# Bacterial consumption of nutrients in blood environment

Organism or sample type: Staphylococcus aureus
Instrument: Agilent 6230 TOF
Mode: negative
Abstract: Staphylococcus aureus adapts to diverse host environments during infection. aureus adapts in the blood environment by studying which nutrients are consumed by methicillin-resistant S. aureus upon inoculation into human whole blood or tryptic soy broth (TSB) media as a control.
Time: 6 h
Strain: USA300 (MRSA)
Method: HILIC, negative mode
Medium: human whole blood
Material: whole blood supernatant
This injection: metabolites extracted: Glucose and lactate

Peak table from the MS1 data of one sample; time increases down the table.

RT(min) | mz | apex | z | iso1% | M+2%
2.78 | 488.134 | 1.4e4 | - | - | -
2.78 | 268.984 | 1.0e4 | - | - | -
2.78 | 542.155 | 9.7e3 | - | - | -
2.78 | 799.529 | 9.0e3 | - | - | -
2.78 | 445.220 | 7.0e3 | - | - | -
2.78 | 158.951 | 6.4e3 | - | - | -
2.80 | 630.816 | 2.2e4 | - | - | -
2.80 | 515.162 | 1.4e4 | - | - | -
2.80 | 264.944 | 1.1e4 | - | - | -
2.80 | 1037.983 | 9.7e3 | - | - | -
2.80 | 431.208 | 8.0e3 | - | - | -
2.80 | 270.932 | 7.6e3 | - | - | -
2.80 | 138.857 | 6.7e3 | - | - | -
2.80 | 849.341 | 5.9e3 | - | - | -
2.82 | 510.858 | 1.8e4 | - | - | -
2.82 | 274.901 | 8.0e3 | - | - | -
2.82 | 428.857 | 7.3e3 | - | - | -
2.82 | 218.968 | 6.9e3 | - | - | -
2.82 | 450.842 | 6.0e3 | - | - | -
2.83 | 314.904 | 3.2e4 | - | - | -
2.83 | 597.158 | 2.2e4 | 1 | 25 | -
2.83 | 499.169 | 2.0e4 | - | - | -
2.83 | 434.862 | 1.9e4 | - | - | -
2.83 | 130.949 | 1.8e4 | - | - | -
2.83 | 652.798 | 1.5e4 | - | - | -
2.83 | 192.946 | 1.4e4 | - | - | -
2.83 | 373.055 | 1.2e4 | - | - | -
2.83 | 750.775 | 1.0e4 | - | - | -
2.83 | 741.188 | 8.6e3 | - | - | -
2.83 | 274.898 | 8.4e3 | - | - | -
2.83 | 352.883 | 7.7e3 | - | - | -
2.83 | 314.167 | 7.5e3 | - | - | -
2.83 | 498.108 | 7.3e3 | - | - | -
2.85 | 237.978 | 2.6e4 | - | - | -
2.85 | 222.964 | 6.1e3 | - | - | -
2.85 | 236.093 | 6.0e3 | - | - | -
2.87 | 390.873 | 1.7e4 | - | - | -
2.87 | 436.280 | 1.2e4 | - | - | -
2.87 | 311.045 | 8.1e3 | - | - | -
2.87 | 178.935 | 7.9e3 | - | - | -
2.87 | 719.208 | 7.0e3 | - | - | -
2.87 | 646.791 | 6.3e3 | - | - | -
2.87 | 351.067 | 6.3e3 | - | - | -
2.88 | 532.839 | 2.8e4 | - | - | -
2.88 | 524.264 | 1.9e4 | - | - | -
2.88 | 178.840 | 1.9e4 | - | - | -
2.88 | 622.242 | 1.7e4 | - | - | -
2.88 | 232.935 | 1.3e4 | - | - | -
2.88 | 534.258 | 1.3e4 | - | - | -
2.88 | 839.164 | 1.2e4 | 1 | 41 | -
2.88 | 548.815 | 8.6e3 | - | - | -
2.88 | 668.774 | 8.0e3 | - | - | -
2.88 | 141.923 | 7.9e3 | - | - | -
2.88 | 643.226 | 7.6e3 | - | - | -
2.88 | 543.125 | 7.2e3 | - | - | -
2.88 | 275.066 | 6.6e3 | - | - | -
2.88 | 295.131 | 6.5e3 | - | - | -
2.88 | 219.052 | 6.0e3 | - | - | -
2.88 | 861.143 | 6.0e3 | - | - | -
2.88 | 602.252 | 6.0e3 | - | - | -
2.90 | 469.134 | 1.3e4 | - | - | -
2.90 | 208.946 | 1.0e4 | - | - | -
2.90 | 502.160 | 9.9e3 | - | - | -
2.90 | 272.922 | 9.1e3 | - | - | -
2.90 | 959.107 | 6.8e3 | - | - | -
2.90 | 835.427 | 6.4e3 | - | - | -
2.90 | 400.911 | 6.2e3 | - | - | -
2.92 | 695.329 | 1.0e4 | 1 | 60 | -
2.92 | 309.150 | 7.7e3 | - | - | -
2.92 | 252.053 | 7.5e3 | - | - | -
2.92 | 180.033 | 7.5e3 | - | - | -
2.92 | 201.036 | 7.4e3 | - | - | -
2.92 | 164.007 | 7.2e3 | - | - | -
2.92 | 615.288 | 6.0e3 | - | - | -
2.93 | 681.316 | 2.7e4 | 1 | 41 | -
2.93 | 237.975 | 2.5e4 | - | - | -
2.93 | 500.276 | 2.3e4 | 1 | 32 | 23
2.93 | 598.253 | 2.3e4 | - | - | -
2.93 | 551.081 | 2.2e4 | - | - | -
2.93 | 401.128 | 2.1e4 | - | - | -
2.93 | 250.058 | 1.7e4 | - | - | -
2.93 | 379.097 | 1.6e4 | - | - | -
2.93 | 574.245 | 1.4e4 | - | - | -
2.93 | 312.058 | 1.4e4 | - | - | -
2.93 | 984.994 | 1.4e4 | - | - | -
2.93 | 455.118 | 1.0e4 | - | - | -
2.93 | 683.328 | 1.0e4 | - | - | -
2.93 | 579.283 | 1.0e4 | - | - | -
2.93 | 254.915 | 9.7e3 | - | - | -
2.93 | 641.292 | 8.9e3 | - | - | -
2.93 | 671.040 | 7.6e3 | - | - | -
2.93 | 339.084 | 7.5e3 | - | - | -
2.93 | 511.061 | 7.4e3 | - | - | -
2.93 | 201.030 | 6.8e3 | - | - | -
2.95 | 653.286 | 2.3e4 | 1 | 41 | -
2.95 | 107.992 | 2.2e4 | - | - | -
2.95 | 418.116 | 2.0e4 | 1 | 31 | -
2.95 | 669.314 | 1.9e4 | 1 | 41 | -
2.95 | 655.300 | 1.8e4 | 1 | 37 | -
2.95 | 160.970 | 1.7e4 | - | - | -
2.95 | 554.821 | 1.3e4 | - | - | -
2.95 | 539.251 | 1.1e4 | - | - | -
2.95 | 309.156 | 1.0e4 | - | - | -
2.95 | 587.248 | 1.0e4 | - | - | -
2.95 | 540.265 | 1.0e4 | - | - | -
2.95 | 493.214 | 9.4e3 | - | - | -
2.95 | 573.231 | 8.9e3 | - | - | -
2.95 | 147.022 | 8.8e3 | - | - | -
2.95 | 283.134 | 7.7e3 | - | - | -
2.95 | 567.277 | 7.3e3 | - | - | -
2.95 | 284.044 | 6.9e3 | - | - | -
2.95 | 294.059 | 6.2e3 | - | - | -
2.95 | 557.273 | 5.9e3 | - | - | -
2.97 | 553.267 | 1.2e4 | 1 | 53 | -
2.97 | 600.268 | 9.0e3 | - | - | -
2.97 | 111.004 | 7.7e3 | - | - | -
2.97 | 212.010 | 6.9e3 | - | - | -
2.98 | 264.935 | 1.3e4 | - | - | -
2.98 | 451.122 | 9.7e3 | - | - | -
2.98 | 599.262 | 8.3e3 | - | - | -
2.98 | 665.316 | 7.2e3 | - | - | -
2.98 | 451.179 | 6.4e3 | - | - | -
2.98 | 794.202 | 6.3e3 | - | - | -
2.98 | 507.221 | 6.3e3 | - | - | -
3.00 | 1012.656 | 1.5e4 | 1 | 54 | -
3.00 | 193.025 | 1.4e4 | - | - | -
3.00 | 696.227 | 8.2e3 | - | - | -
3.00 | 187.012 | 7.7e3 | - | - | -
3.00 | 175.030 | 7.6e3 | - | - | -
3.00 | 848.703 | 6.3e3 | - | - | -
3.00 | 862.712 | 6.0e3 | - | - | -
3.00 | 197.017 | 5.9e3 | - | - | -
3.02 | 293.045 | 1.0e4 | - | - | -
3.02 | 516.206 | 8.2e3 | - | - | -
3.02 | 235.089 | 7.6e3 | - | - | -
3.02 | 243.039 | 7.1e3 | - | - | -
3.03 | 491.232 | 2.3e4 | 1 | 29 | -
3.03 | 505.244 | 1.7e4 | 1 | 38 | -
3.03 | 265.039 | 8.3e3 | - | - | -
3.03 | 245.040 | 7.0e3 | - | - | -
3.03 | 296.047 | 6.5e3 | - | - | -
3.03 | 180.030 | 6.4e3 | - | - | -
3.03 | 178.903 | 6.3e3 | - | - | -
3.05 | 1011.653 | 1.9e4 | - | - | -
3.05 | 997.639 | 9.4e3 | 1 | 69 | -
3.05 | 240.007 | 9.3e3 | - | - | -
3.05 | 492.234 | 7.7e3 | - | - | -
3.05 | 293.175 | 7.6e3 | - | - | -
3.05 | 1039.679 | 6.7e3 | 1 | 72 | -
3.05 | 536.245 | 6.5e3 | - | - | -
3.05 | 797.449 | 6.4e3 | - | - | -
3.05 | 570.799 | 5.9e3 | - | - | -
3.07 | 574.253 | 3.3e4 | 1 | 31 | -
3.07 | 1025.668 | 1.7e4 | 1 | 75 | 39
3.07 | 195.040 | 1.3e4 | - | - | -
3.07 | 861.708 | 8.9e3 | - | - | -
3.07 | 694.215 | 7.1e3 | - | - | -
3.07 | 138.884 | 7.0e3 | - | - | -
3.07 | 529.111 | 6.9e3 | - | - | -
3.07 | 445.129 | 6.6e3 | - | - | -
3.08 | 477.259 | 1.5e4 | - | - | -
3.08 | 847.694 | 1.0e4 | - | - | -
3.08 | 674.781 | 7.9e3 | - | - | -
3.08 | 596.240 | 7.4e3 | - | - | -
3.10 | 336.886 | 1.7e4 | - | - | -
3.10 | 174.946 | 8.9e3 | - | - | -
3.10 | 489.133 | 8.0e3 | - | - | -
3.10 | 572.240 | 6.9e3 | - | - | -
3.10 | 1074.870 | 6.0e3 | - | - | -
3.12 | 550.253 | 2.5e4 | 1 | 29 | -
3.12 | 456.844 | 1.2e4 | - | - | -
3.12 | 445.137 | 7.9e3 | - | - | -
3.12 | 183.019 | 7.3e3 | - | - | -
3.12 | 482.165 | 6.2e3 | - | - | -
3.13 | 173.045 | 1.0e4 | - | - | -
3.13 | 180.839 | 9.3e3 | - | - | -
3.13 | 254.912 | 9.0e3 | - | - | -
3.13 | 317.032 | 6.9e3 | - | - | -
3.13 | 193.814 | 6.3e3 | - | - | -
3.15 | 105.959 | 1.6e4 | - | - | -
3.15 | 274.893 | 9.9e3 | - | - | -
3.15 | 270.924 | 7.2e3 | - | - | -
3.17 | 176.841 | 1.5e4 | - | - | -
3.17 | 240.006 | 1.0e4 | - | - | -
3.17 | 84.976 | 9.1e3 | - | - | -
3.17 | 576.803 | 8.5e3 | - | - | -
3.17 | 204.031 | 8.4e3 | - | - | -
3.18 | 157.861 | 2.0e4 | - | - | -
3.18 | 201.801 | 1.2e4 | - | - | -
3.18 | 161.912 | 7.7e3 | - | - | -
3.18 | 203.048 | 6.0e3 | - | - | -
3.20 | 264.938 | 1.3e4 | - | - | -
3.20 | 156.864 | 1.2e4 | - | - | -
3.20 | 514.802 | 6.5e3 | - | - | -
3.20 | 471.134 | 6.1e3 | - | - | -
3.22 | 62.987 | 2.7e4 | - | - | -
3.22 | 154.867 | 1.8e4 | - | - | -
3.22 | 214.011 | 9.1e3 | - | - | -
3.22 | 301.069 | 8.5e3 | - | - | -
3.22 | 588.111 | 7.3e3 | - | - | -
3.22 | 138.967 | 6.5e3 | - | - | -
3.22 | 741.186 | 6.1e3 | - | - | -
3.23 | 417.075 | 2.4e4 | - | - | -
3.23 | 621.228 | 2.1e4 | - | - | -
3.23 | 499.172 | 1.8e4 | - | - | -
3.23 | 885.542 | 1.5e4 | - | - | -
3.23 | 252.908 | 1.4e4 | - | - | -
3.23 | 237.076 | 1.1e4 | - | - | -
3.23 | 311.050 | 1.1e4 | - | - | -
3.23 | 212.013 | 8.8e3 | - | - | -
3.23 | 167.009 | 6.2e3 | - | - | -
3.25 | 1021.601 | 1.1e4 | - | - | -
3.25 | 524.320 | 1.0e4 | - | - | -
3.25 | 643.211 | 8.5e3 | - | - | -
3.25 | 1023.202 | 6.3e3 | - | - | -
3.27 | 267.033 | 8.1e3 | - | - | -
3.27 | 414.215 | 7.4e3 | - | - | -
3.27 | 581.210 | 7.0e3 | - | - | -
3.28 | 378.240 | 2.0e4 | - | - | -
3.28 | 476.216 | 1.4e4 | 1 | 40 | -
3.28 | 236.091 | 8.6e3 | - | - | -
3.28 | 219.053 | 8.3e3 | - | - | -
3.28 | 622.235 | 7.3e3 | - | - | -
3.28 | 194.031 | 6.6e3 | - | - | -
3.28 | 379.235 | 6.2e3 | - | - | -
3.30 | 154.966 | 1.7e4 | - | - | -
3.30 | 174.957 | 9.8e3 | - | - | -
3.30 | 242.089 | 9.4e3 | - | - | -
3.30 | 204.981 | 9.0e3 | - | - | -
3.30 | 394.844 | 8.7e3 | - | - | -
3.30 | 183.022 | 8.3e3 | - | - | -
3.30 | 248.041 | 8.0e3 | - | - | -
3.32 | 166.015 | 1.1e4 | - | - | -
3.32 | 339.093 | 9.4e3 | - | - | -
3.32 | 164.008 | 7.5e3 | - | - | -
3.33 | 387.113 | 1.2e4 | - | - | -
3.33 | 681.319 | 1.2e4 | 1 | 50 | -
3.33 | 304.088 | 1.1e4 | - | - | -
3.33 | 279.071 | 7.8e3 | - | - | -
3.33 | 455.110 | 6.3e3 | - | - | -
3.33 | 553.266 | 6.1e3 | - | - | -
3.35 | 133.940 | 2.3e4 | - | - | -
3.35 | 200.096 | 1.7e4 | - | - | -
3.35 | 193.026 | 1.1e4 | - | - | -
3.35 | 179.053 | 1.0e4 | - | - | -
3.35 | 137.965 | 9.8e3 | - | - | -
3.35 | 151.873 | 8.4e3 | - | - | -
3.35 | 239.047 | 7.7e3 | - | - | -
3.35 | 161.002 | 7.4e3 | - | - | -
3.35 | 485.138 | 7.0e3 | - | - | -
3.35 | 139.013 | 6.6e3 | - | - | -
3.35 | 482.138 | 6.5e3 | - | - | -
3.37 | 277.069 | 1.7e4 | - | - | -
3.37 | 420.130 | 1.4e4 | 1 | 32 | 44
3.37 | 293.065 | 1.1e4 | - | - | -
3.37 | 178.929 | 8.0e3 | - | - | -
3.37 | 573.066 | 7.9e3 | - | - | -
3.37 | 445.127 | 7.3e3 | - | - | -
3.38 | 453.103 | 2.4e4 | 1 | 23 | -
3.38 | 404.105 | 1.5e4 | - | - | -
3.38 | 320.088 | 7.7e3 | - | - | -
3.38 | 247.041 | 6.8e3 | - | - | -
3.38 | 384.144 | 6.7e3 | - | - | -
3.38 | 298.083 | 6.3e3 | - | - | -
3.40 | 401.129 | 2.3e4 | 1 | 22 | -
3.40 | 235.965 | 1.6e4 | - | - | -
3.40 | 270.915 | 1.1e4 | - | - | -
3.40 | 259.814 | 7.9e3 | - | - | -
3.40 | 236.087 | 7.8e3 | - | - | -
3.40 | 167.016 | 7.8e3 | - | - | -
3.40 | 380.254 | 7.7e3 | - | - | -
3.40 | 389.122 | 7.3e3 | - | - | -
3.42 | 823.552 | 8.8e3 | 1 | 69 | -
3.42 | 1037.978 | 8.2e3 | - | - | -
3.42 | 389.130 | 6.1e3 | - | - | -
3.43 | 379.090 | 1.4e4 | - | - | -
3.43 | 211.928 | 1.0e4 | - | - | -
3.43 | 157.975 | 1.0e4 | - | - | -
3.43 | 441.236 | 6.8e3 | - | - | -
3.45 | 301.070 | 1.0e4 | - | - | -
3.47 | 257.817 | 1.1e4 | - | - | -
3.47 | 274.893 | 8.9e3 | - | - | -
3.47 | 181.948 | 7.1e3 | - | - | -
3.47 | 190.020 | 6.5e3 | - | - | -
3.48 | 154.926 | 2.3e4 | - | - | -
3.48 | 237.079 | 1.5e4 | - | - | -
3.48 | 311.048 | 1.1e4 | - | - | -
3.48 | 156.922 | 9.6e3 | - | - | -
3.50 | 271.068 | 6.6e3 | - | - | -
3.52 | 157.010 | 1.4e4 | - | - | -
3.52 | 239.033 | 9.2e3 | - | - | -
3.52 | 126.988 | 9.0e3 | - | - | -
3.52 | 275.072 | 8.8e3 | - | - | -
3.52 | 183.028 | 7.8e3 | - | - | -
3.52 | 72.943 | 7.4e3 | - | - | -
3.52 | 445.133 | 7.0e3 | - | - | -
3.53 | 130.955 | 2.6e4 | - | - | -
3.53 | 250.058 | 1.1e4 | - | - | -
3.53 | 161.041 | 7.9e3 | - | - | -
3.53 | 600.527 | 6.7e3 | - | - | -
3.55 | 165.020 | 2.6e4 | - | - | -
3.55 | 282.979 | 1.3e4 | - | - | -
3.55 | 203.049 | 7.5e3 | - | - | -
3.55 | 251.074 | 7.5e3 | - | - | -
3.55 | 514.891 | 6.1e3 | - | - | -
3.55 | 819.068 | 5.9e3 | - | - | -
3.57 | 157.978 | 1.1e4 | - | - | -
3.57 | 201.045 | 8.7e3 | - | - | -
3.57 | 343.885 | 8.1e3 | - | - | -
3.57 | 431.128 | 7.2e3 | - | - | -
3.57 | 198.069 | 7.1e3 | - | - | -
3.57 | 841.053 | 6.0e3 | - | - | -
3.58 | 659.096 | 1.2e4 | - | - | -
3.58 | 439.237 | 1.2e4 | - | - | -
3.58 | 1021.644 | 1.1e4 | - | - | -
3.58 | 171.831 | 9.6e3 | - | - | -
3.58 | 369.112 | 8.3e3 | - | - | -
3.58 | 1058.910 | 6.2e3 | - | - | -
3.58 | 351.058 | 6.0e3 | - | - | -
3.60 | 138.887 | 1.0e4 | - | - | -
3.60 | 617.153 | 9.4e3 | - | - | -
3.60 | 383.142 | 7.7e3 | - | - | -
3.60 | 162.973 | 7.6e3 | - | - | -
3.60 | 204.030 | 6.7e3 | - | - | -
3.60 | 699.113 | 6.7e3 | - | - | -
3.60 | 399.945 | 6.4e3 | - | - | -
3.60 | 819.073 | 6.0e3 | - | - | -
3.60 | 717.053 | 6.0e3 | - | - | -
3.62 | 549.166 | 3.3e4 | 1 | 27 | 11
3.62 | 137.891 | 2.6e4 | - | - | -
3.62 | 736.456 | 2.6e4 | - | - | -
3.62 | 242.054 | 2.0e4 | - | - | -
3.62 | 217.031 | 1.5e4 | - | - | -
3.62 | 597.097 | 1.2e4 | - | - | -
3.62 | 299.146 | 1.0e4 | - | - | -
3.62 | 220.960 | 8.8e3 | - | - | -
3.62 | 97.966 | 8.7e3 | - | - | -
3.62 | 383.139 | 8.0e3 | - | - | -
3.62 | 607.126 | 7.6e3 | - | - | -
3.62 | 779.054 | 6.9e3 | - | - | -
3.62 | 180.972 | 6.2e3 | - | - | -
3.62 | 223.899 | 6.2e3 | - | - | -
3.63 | 737.454 | 2.2e4 | - | - | -
3.63 | 202.095 | 1.2e4 | - | - | -
3.63 | 721.095 | 1.1e4 | - | - | -
3.63 | 599.095 | 9.6e3 | - | - | -
3.63 | 551.364 | 8.4e3 | - | - | -
3.63 | 309.994 | 8.1e3 | - | - | -
3.63 | 179.051 | 7.5e3 | - | - | -
3.65 | 571.496 | 3.0e4 | - | - | -
3.65 | 566.157 | 1.1e4 | - | - | -
3.65 | 70.946 | 1.0e4 | - | - | -
3.67 | 240.098 | 1.7e4 | - | - | -
3.67 | 230.009 | 1.5e4 | - | - | -
3.67 | 168.835 | 1.4e4 | - | - | -
3.67 | 100.003 | 9.6e3 | - | - | -
3.67 | 1037.986 | 9.5e3 | - | - | -
3.67 | 197.996 | 7.5e3 | - | - | -
3.67 | 397.146 | 6.5e3 | - | - | -
3.67 | 679.392 | 6.3e3 | - | - | -
3.67 | 466.258 | 6.0e3 | - | - | -
3.68 | 762.472 | 3.3e4 | 1 | 60 | -
3.68 | 599.522 | 2.4e4 | - | - | -
3.68 | 221.901 | 1.5e4 | - | - | -
3.68 | 573.495 | 1.2e4 | - | - | -
3.68 | 738.455 | 1.1e4 | - | - | -
3.68 | 218.965 | 9.0e3 | - | - | -
3.68 | 268.902 | 8.5e3 | - | - | -
3.68 | 254.918 | 7.3e3 | - | - | -
3.70 | 171.055 | 2.4e4 | - | - | -
3.70 | 170.832 | 2.0e4 | - | - | -
3.70 | 174.832 | 1.0e4 | - | - | -
3.70 | 284.972 | 7.2e3 | - | - | -
3.70 | 72.993 | 6.7e3 | - | - | -
3.70 | 272.920 | 6.4e3 | - | - | -
3.72 | 598.515 | 3.2e4 | - | - | -
3.72 | 144.033 | 2.0e4 | - | - | -
3.72 | 222.911 | 7.4e3 | - | - | -
3.72 | 699.475 | 6.7e3 | - | - | -
3.72 | 379.158 | 6.1e3 | - | - | -
3.73 | 133.939 | 1.8e4 | - | - | -
3.73 | 572.499 | 1.1e4 | - | - | -
3.73 | 215.874 | 9.2e3 | - | - | -
3.73 | 255.821 | 8.5e3 | - | - | -
3.75 | 167.835 | 1.1e4 | - | - | -
3.75 | 627.552 | 6.8e3 | - | - | -
3.75 | 181.946 | 6.8e3 | - | - | -
3.75 | 148.027 | 6.5e3 | - | - | -
3.77 | 133.948 | 1.5e4 | - | - | -
3.77 | 172.049 | 8.1e3 | - | - | -
3.77 | 420.133 | 6.0e3 | - | - | -
3.78 | 172.833 | 1.8e4 | - | - | -
3.78 | 169.833 | 1.5e4 | - | - | -
3.78 | 94.924 | 1.2e4 | - | - | -
3.78 | 220.958 | 9.6e3 | - | - | -
3.78 | 299.152 | 9.5e3 | - | - | -
3.78 | 103.001 | 8.8e3 | - | - | -
3.80 | 524.328 | 1.1e4 | - | - | -
3.82 | 235.958 | 2.3e4 | - | - | -
3.82 | 400.912 | 6.7e3 | - | - | -
